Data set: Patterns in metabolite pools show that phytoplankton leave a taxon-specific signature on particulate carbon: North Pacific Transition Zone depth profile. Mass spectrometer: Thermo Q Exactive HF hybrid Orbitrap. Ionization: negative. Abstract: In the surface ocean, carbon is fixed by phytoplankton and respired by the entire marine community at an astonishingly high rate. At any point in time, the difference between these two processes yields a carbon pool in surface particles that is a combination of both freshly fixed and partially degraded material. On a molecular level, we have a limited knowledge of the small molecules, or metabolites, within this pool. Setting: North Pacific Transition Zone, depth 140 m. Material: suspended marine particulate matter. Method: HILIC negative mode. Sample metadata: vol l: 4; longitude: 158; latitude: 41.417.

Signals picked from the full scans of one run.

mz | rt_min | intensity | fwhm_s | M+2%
61.018 | 5.38 | 5.8e5 | 9 | -
103.039 | 5.40 | 1.5e6 | 22 | -
212.835 | 5.40 | 8.0e5 | 15 | -
60.870 | 5.41 | 8.1e5 | 5 | -
337.907 | 5.44 | 3.7e6 | 77 | -
87.044 | 5.44 | 5.8e5 | 196 | -
94.980 | 5.47 | 2.0e6 | 11 | -
106.040 | 5.47 | 2.0e6 | 4 | -
83.024 | 5.47 | 8.9e5 | 4 | -
109.040 | 5.47 | 5.7e5 | 4 | -
107.035 | 5.47 | 5.3e5 | 7 | -
61.017 | 5.49 | 1.1e6 | 5 | -
60.983 | 5.50 | 9.8e5 | 5 | -
103.039 | 5.56 | 1.4e6 | 19 | -
179.087 | 5.61 | 2.3e6 | 26 | -
60.870 | 5.64 | 6.2e5 | 5 | -
60.870 | 5.70 | 6.9e5 | 4 | -
60.983 | 5.73 | 1.1e6 | 16 | -
94.980 | 5.80 | 2.2e6 | 23 | -
60.967 | 5.80 | 1.3e6 | 7 | -
61.017 | 5.82 | 1.0e6 | 7 | -
103.039 | 5.88 | 1.5e6 | 17 | -
94.980 | 5.89 | 2.3e6 | 5 | -
60.983 | 5.89 | 1.2e6 | 5 | -
61.018 | 5.96 | 5.7e5 | 7 | -
94.980 | 5.97 | 2.5e6 | 5 | -
60.983 | 5.97 | 1.1e6 | 11 | -
60.983 | 6.03 | 1.1e6 | 15 | -
61.002 | 6.06 | 6.5e5 | 4 | -
106.040 | 6.18 | 1.6e6 | 5 | -
83.024 | 6.18 | 1.1e6 | 4 | -
103.039 | 6.20 | 1.4e6 | 9 | -
61.017 | 6.21 | 9.5e5 | 8 | -
60.982 | 6.24 | 7.6e5 | 5 | -
94.980 | 6.27 | 2.6e6 | 35 | -
61.001 | 6.33 | 1.2e6 | 29 | -
103.039 | 6.35 | 1.4e6 | 10 | -
60.983 | 6.37 | 9.0e5 | 8 | -
89.023 | 6.46 | 5.1e5 | 17 | -
61.018 | 6.46 | 4.8e5 | 14 | -
106.040 | 6.47 | 2.3e6 | 4 | -
83.024 | 6.47 | 1.1e6 | 9 | -
107.035 | 6.47 | 6.4e5 | 5 | -
60.967 | 6.47 | 5.3e5 | 5 | -
103.039 | 6.49 | 1.4e6 | 24 | -
115.076 | 6.52 | 5.4e5 | 165 | -
114.935 | 6.55 | 2.1e6 | 15 | -
60.967 | 6.55 | 1.3e6 | 8 | -
61.017 | 6.56 | 1.2e6 | 5 | -
60.983 | 6.56 | 1.0e6 | 15 | -
87.044 | 6.56 | 5.7e5 | 92 | -
60.983 | 6.73 | 1.1e6 | 13 | -
61.017 | 6.73 | 1.1e6 | 6 | -
103.039 | 6.91 | 1.3e6 | 144 | -
94.980 | 6.92 | 2.5e6 | 46 | -
60.983 | 6.95 | 1.2e6 | 13 | -
61.115 | 7.02 | 8.0e5 | 16 | -
60.967 | 7.05 | 1.6e6 | 7 | -
61.017 | 7.05 | 1.2e6 | 8 | -
61.001 | 7.06 | 1.2e6 | 24 | -
114.935 | 7.08 | 2.1e6 | 30 | -
60.008 | 7.11 | 2.9e6 | 62 | -
106.040 | 7.12 | 3.4e6 | 4 | -
107.035 | 7.12 | 7.9e5 | 10 | -
132.056 | 7.12 | 7.0e5 | 10 | -
61.017 | 7.18 | 5.5e5 | 18 | -
60.967 | 7.20 | 1.5e6 | 12 | -
60.983 | 7.21 | 9.1e5 | 4 | -
114.935 | 7.23 | 2.0e6 | 35 | -
60.870 | 7.32 | 6.4e5 | 10 | -
60.008 | 7.33 | 3.4e6 | 39 | -
106.040 | 7.36 | 1.9e6 | 4 | -
83.024 | 7.36 | 7.5e5 | 4 | -
109.040 | 7.36 | 5.3e5 | 4 | -
107.035 | 7.36 | 5.0e5 | 4 | -
60.983 | 7.38 | 9.8e5 | 6 | -
560.877 | 7.38 | 5.1e5 | 5 | -
106.040 | 7.48 | 2.8e6 | 4 | -
83.024 | 7.48 | 8.4e5 | 7 | -
87.044 | 7.50 | 5.0e5 | 83 | -
60.967 | 7.53 | 1.3e6 | 9 | -
61.115 | 7.54 | 7.3e5 | 26 | -
60.870 | 7.54 | 7.3e5 | 7 | -
126.997 | 7.57 | 1.1e6 | 13 | -
124.990 | 7.59 | 6.7e5 | 14 | -
128.034 | 7.59 | 5.0e5 | 12 | -
60.983 | 7.63 | 1.2e6 | 16 | -
62.996 | 7.73 | 7.7e6 | 577 | -
60.992 | 7.74 | 6.9e8 | 583 | -
94.980 | 7.76 | 2.3e6 | 14 | -
168.050 | 7.77 | 5.1e5 | 529 | -
61.115 | 7.79 | 9.0e5 | 18 | -
170.996 | 7.82 | 6.5e5 | 112 | -
107.035 | 7.82 | 6.0e5 | 7 | -
60.869 | 7.83 | 7.2e5 | 5 | -
61.995 | 7.86 | 1.0e7 | 583 | -
114.935 | 7.88 | 1.8e6 | 7 | -
346.872 | 7.88 | 5.5e5 | 23 | -
94.980 | 7.89 | 2.4e6 | 14 | -
60.983 | 7.91 | 9.5e5 | 5 | -
106.040 | 7.92 | 2.7e6 | 5 | -
83.024 | 7.92 | 1.0e6 | 4 | -
109.040 | 7.92 | 6.9e5 | 4 | -
107.035 | 7.92 | 6.1e5 | 4 | -
132.056 | 7.92 | 4.8e5 | 14 | -
60.008 | 7.94 | 3.0e6 | 68 | -
60.967 | 7.94 | 1.0e6 | 4 | -
114.935 | 7.98 | 1.6e6 | 8 | -
132.983 | 8.01 | 4.9e5 | 37 | -
94.980 | 8.03 | 2.3e6 | 18 | -
80.964 | 8.03 | 1.6e6 | 76 | -
61.017 | 8.04 | 1.0e6 | 11 | -
60.983 | 8.06 | 1.1e6 | 11 | -
114.935 | 8.10 | 1.6e6 | 10 | -
83.024 | 8.12 | 7.6e5 | 6 | -
60.983 | 8.21 | 1.0e6 | 6 | -
268.072 | 8.21 | 4.7e5 | 67 | -
61.017 | 8.25 | 9.1e5 | 9 | -
114.935 | 8.27 | 1.5e6 | 5 | -
60.983 | 8.28 | 9.6e5 | 13 | -
94.980 | 8.33 | 1.9e6 | 66 | -
114.935 | 8.34 | 1.5e6 | 42 | -
106.040 | 8.36 | 2.2e6 | 7 | -
83.024 | 8.36 | 7.3e5 | 5 | -
60.870 | 8.37 | 6.1e5 | 9 | -
150.041 | 8.45 | 7.0e5 | 12 | -
258.783 | 8.45 | 4.9e5 | 14 | -
60.983 | 8.46 | 1.2e6 | 11 | -
132.983 | 8.46 | 5.5e5 | 35 | -
107.035 | 8.46 | 5.3e5 | 13 | -
61.001 | 8.48 | 1.0e6 | 24 | -
182.824 | 8.49 | 7.3e5 | 9 | -
61.001 | 8.52 | 1.3e6 | 39 | -
392.820 | 8.52 | 1.2e6 | 16 | -
167.851 | 8.52 | 1.1e6 | 54 | -
390.822 | 8.52 | 8.2e5 | 21 | -
171.847 | 8.54 | 5.8e5 | 24 | -
60.983 | 8.55 | 1.1e6 | 7 | -
169.849 | 8.58 | 1.5e6 | 54 | -
60.870 | 8.63 | 7.2e5 | 6 | -
60.967 | 8.64 | 1.6e6 | 15 | -
106.040 | 8.66 | 2.3e6 | 4 | -
61.017 | 8.66 | 1.4e6 | 6 | -
107.035 | 8.66 | 7.2e5 | 9 | -
61.017 | 8.67 | 7.2e5 | 8 | -
60.870 | 8.72 | 6.4e5 | 6 | -
132.983 | 8.72 | 5.2e5 | 6 | -
60.983 | 8.80 | 1.0e6 | 16 | -
74.993 | 8.81 | 3.6e6 | 75 | -
266.735 | 8.87 | 1.6e6 | 35 | -
220.767 | 8.87 | 1.1e6 | 37 | -
80.916 | 8.89 | 1.3e8 | 30 | -
78.918 | 8.89 | 1.1e8 | 29 | -
142.916 | 8.89 | 1.5e7 | 37 | -
140.918 | 8.89 | 1.5e7 | 37 | -
262.739 | 8.89 | 3.5e6 | 34 | -
222.765 | 8.89 | 2.7e6 | 35 | -
224.763 | 8.89 | 2.1e6 | 35 | -
265.738 | 8.89 | 5.4e5 | 33 | -
226.761 | 8.90 | 4.7e5 | 37 | -
60.870 | 8.93 | 5.2e5 | 11 | -
264.737 | 8.99 | 3.9e6 | 33 | -
260.741 | 8.99 | 1.2e6 | 34 | -
91.029 | 9.02 | 6.2e5 | 5 | -
60.983 | 9.07 | 1.0e6 | 5 | -
60.870 | 9.07 | 6.6e5 | 14 | -
180.842 | 9.10 | 4.5e5 | 44 | -
60.008 | 9.11 | 3.1e6 | 33 | -
60.967 | 9.11 | 1.4e6 | 14 | -
83.024 | 9.11 | 9.2e5 | 7 | -
106.040 | 9.13 | 3.6e6 | 7 | -
107.035 | 9.13 | 1.0e6 | 7 | -
182.825 | 9.13 | 7.7e5 | 9 | -
109.040 | 9.13 | 7.6e5 | 7 | -
132.056 | 9.13 | 6.3e5 | 5 | -
145.051 | 9.13 | 4.9e5 | 5 | -
303.682 | 9.14 | 3.8e6 | 52 | -
301.684 | 9.14 | 3.2e6 | 52 | -
305.680 | 9.14 | 2.2e6 | 18 | -
299.686 | 9.14 | 9.1e5 | 51 | -
307.678 | 9.14 | 4.6e5 | 12 | -
258.783 | 9.19 | 5.1e5 | 9 | -
76.990 | 9.21 | 7.5e5 | 97 | -
337.907 | 9.22 | 9.2e5 | 14 | -
60.983 | 9.24 | 1.1e6 | 16 | -
74.993 | 9.25 | 4.8e6 | 54 | -
114.935 | 9.25 | 1.2e6 | 52 | -
61.017 | 9.25 | 6.0e5 | 10 | -
102.988 | 9.28 | 7.3e5 | 58 | -
132.983 | 9.30 | 1.1e6 | 42 | -
259.732 | 9.31 | 5.5e5 | 9 | -
346.872 | 9.33 | 6.2e5 | 14 | -
257.734 | 9.33 | 6.1e5 | 8 | -
348.870 | 9.33 | 5.1e5 | 10 | -
123.901 | 9.34 | 1.3e6 | 19 | -
125.899 | 9.34 | 6.0e5 | 14 | -
90.970 | 9.34 | 5.0e5 | 85 | -
60.983 | 9.39 | 1.0e6 | 11 | -
213.784 | 9.40 | 7.0e5 | 10 | -
75.993 | 9.40 | 6.5e5 | 92 | -
